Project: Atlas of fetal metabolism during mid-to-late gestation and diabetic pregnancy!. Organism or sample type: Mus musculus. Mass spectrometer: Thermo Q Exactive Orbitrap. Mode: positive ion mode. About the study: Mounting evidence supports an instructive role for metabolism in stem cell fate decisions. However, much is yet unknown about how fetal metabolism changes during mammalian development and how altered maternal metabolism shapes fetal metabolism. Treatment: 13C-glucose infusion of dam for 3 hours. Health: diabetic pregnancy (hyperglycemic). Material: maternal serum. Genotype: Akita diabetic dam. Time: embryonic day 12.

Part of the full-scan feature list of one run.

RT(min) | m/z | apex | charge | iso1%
14.25 | 175.146 | 1.9e4 | - | -
14.25 | 176.961 | 1.3e4 | - | -
14.25 | 104.059 | 6.0e3 | - | -
14.25 | 174.148 | 5.1e3 | - | -
14.30 | 272.032 | 5.0e3 | - | -
14.30 | 188.091 | 4.8e3 | - | -
14.37 | 186.112 | 8.4e3 | - | -
14.37 | 377.924 | 6.2e3 | - | -
14.37 | 104.099 | 5.4e3 | - | -
14.37 | 171.120 | 4.9e3 | - | -
14.37 | 134.081 | 4.7e3 | - | -
14.42 | 212.137 | 1.1e4 | - | -
14.42 | 200.127 | 6.2e3 | - | -
14.48 | 198.943 | 1.3e4 | - | -
14.48 | 158.921 | 1.1e4 | - | -
14.48 | 201.112 | 6.1e3 | - | -
14.54 | 370.980 | 2.3e4 | - | -
14.54 | 221.016 | 1.1e4 | - | -
14.54 | 139.111 | 9.4e3 | - | -
14.54 | 352.970 | 7.5e3 | - | -
14.54 | 118.072 | 6.2e3 | - | -
14.54 | 157.085 | 5.8e3 | - | -
14.54 | 347.965 | 5.5e3 | - | -
14.60 | 218.935 | 8.9e3 | - | -
14.60 | 177.085 | 5.2e3 | - | -
14.60 | 412.886 | 4.7e3 | - | -
14.66 | 212.016 | 1.6e4 | - | -
14.66 | 432.886 | 1.2e4 | - | -
14.66 | 185.117 | 7.4e3 | - | -
14.66 | 199.997 | 6.7e3 | - | -
14.71 | 136.021 | 4.7e4 | - | -
14.71 | 261.120 | 3.7e4 | - | -
14.71 | 275.977 | 1.1e4 | - | -
14.71 | 414.875 | 6.3e3 | - | -
14.71 | 278.902 | 6.1e3 | - | -
14.71 | 229.154 | 6.1e3 | - | -
14.71 | 91.054 | 4.8e3 | - | -
14.77 | 373.943 | 2.1e4 | - | -
14.77 | 545.996 | 9.8e3 | - | -
14.77 | 280.982 | 9.7e3 | - | -
14.77 | 277.094 | 8.8e3 | - | -
14.77 | 334.960 | 6.9e3 | - | -
14.77 | 335.943 | 6.1e3 | - | -
14.77 | 243.136 | 4.9e3 | - | -
14.77 | 300.200 | 4.5e3 | - | -
14.83 | 298.958 | 5.3e3 | - | -
14.89 | 212.062 | 4.0e4 | - | -
14.89 | 212.086 | 3.6e4 | - | -
14.89 | 251.977 | 2.8e4 | - | -
14.89 | 454.867 | 1.2e4 | - | -
14.89 | 256.982 | 1.2e4 | - | -
14.89 | 294.024 | 1.2e4 | - | -
14.89 | 117.070 | 1.1e4 | - | -
14.89 | 331.943 | 8.5e3 | - | -
14.89 | 171.088 | 7.4e3 | - | -
14.89 | 142.938 | 6.9e3 | - | -
14.89 | 274.175 | 6.5e3 | - | -
14.89 | 198.123 | 5.2e3 | - | -
14.89 | 331.001 | 4.6e3 | - | -
14.95 | 346.980 | 4.1e4 | - | -
14.95 | 352.936 | 8.1e3 | - | -
14.95 | 113.060 | 7.0e3 | - | -
15.01 | 269.004 | 1.5e4 | - | -
15.01 | 251.992 | 5.0e3 | - | -
15.06 | 233.967 | 2.3e4 | - | -
15.06 | 313.954 | 9.7e3 | - | -
15.06 | 257.966 | 9.5e3 | - | -
15.06 | 308.998 | 7.0e3 | - | -
15.06 | 313.933 | 5.4e3 | - | -
15.06 | 84.045 | 5.2e3 | - | -
15.06 | 204.055 | 4.7e3 | - | -
15.06 | 150.026 | 4.4e3 | - | -
15.06 | 348.977 | 4.4e3 | - | -
15.12 | 197.016 | 7.7e4 | - | -
15.12 | 351.936 | 5.1e4 | - | -
15.12 | 250.993 | 4.0e4 | - | -
15.12 | 375.936 | 3.4e4 | - | -
15.12 | 212.059 | 3.4e4 | - | -
15.12 | 155.990 | 7.8e3 | - | -
15.12 | 223.979 | 6.2e3 | - | -
15.12 | 367.910 | 6.2e3 | - | -
15.12 | 355.943 | 5.7e3 | - | -
15.12 | 262.123 | 5.2e3 | - | -
15.12 | 151.086 | 4.8e3 | - | -
15.12 | 390.011 | 4.7e3 | - | -
15.18 | 198.000 | 3.8e4 | - | -
15.18 | 274.993 | 3.4e4 | - | -
15.18 | 378.899 | 2.9e4 | - | -
15.18 | 452.879 | 2.4e4 | - | -
15.18 | 174.000 | 2.2e4 | - | -
15.18 | 277.956 | 1.6e4 | - | -
15.18 | 311.944 | 1.4e4 | - | -
15.18 | 212.180 | 1.0e4 | - | -
15.18 | 199.979 | 8.0e3 | - | -
15.18 | 347.980 | 7.3e3 | - | -
15.18 | 220.177 | 6.0e3 | - | -
15.18 | 177.054 | 5.9e3 | - | -
15.18 | 212.164 | 5.8e3 | - | -
15.18 | 394.967 | 5.3e3 | - | -
15.18 | 289.933 | 5.0e3 | - | -
